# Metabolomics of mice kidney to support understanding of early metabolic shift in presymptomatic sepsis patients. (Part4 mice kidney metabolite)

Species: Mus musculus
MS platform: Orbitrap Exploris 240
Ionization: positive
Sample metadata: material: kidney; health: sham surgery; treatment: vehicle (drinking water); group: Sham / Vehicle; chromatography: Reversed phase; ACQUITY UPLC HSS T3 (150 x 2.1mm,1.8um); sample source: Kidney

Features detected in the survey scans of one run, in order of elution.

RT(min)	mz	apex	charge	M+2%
6.91	756.399	1.8e6	2	-
6.91	316.223	1.2e6	-	-
6.91	713.676	9.5e5	-	-
6.91	795.107	9.3e5	3	-
6.91	596.581	8.5e5	-	-
6.91	678.357	7.4e5	-	-
6.91	596.330	7.0e5	-	-
6.91	332.218	6.6e5	-	-
6.91	896.235	6.6e5	-	-
6.91	624.552	6.2e5	-	-
6.91	858.948	5.7e5	-	-
6.92	783.961	2.4e6	2	-
6.92	530.355	2.0e6	-	-
6.92	783.711	1.9e6	2	-
6.92	842.453	1.9e6	-	-
6.92	842.200	1.6e6	2	-
6.92	836.426	1.5e6	3	-
6.92	456.282	1.1e6	-	-
6.92	736.429	9.2e5	-	-
6.92	331.163	8.4e5	-	-
6.92	636.695	8.3e5	3	-
6.92	602.806	7.9e5	-	-
6.92	913.972	6.9e5	-	-
6.92	895.982	6.4e5	2	-
6.92	624.351	6.0e5	-	-
6.92	624.752	5.9e5	-	-
6.92	72.081	5.6e5	-	-
6.92	848.446	5.6e5	-	-
6.92	696.439	4.8e5	-	-
6.92	907.484	4.2e5	-	-
6.93	628.367	2.6e6	1	-
6.93	578.377	2.5e6	-	-
6.93	783.460	1.1e6	-	-
6.93	407.229	1.1e6	-	-
6.93	635.398	1.0e6	-	-
6.93	627.170	9.8e5	-	-
6.93	731.380	9.6e5	-	-
6.93	856.838	9.6e5	-	-
6.93	656.610	9.1e5	-	-
6.93	589.068	8.6e5	-	-
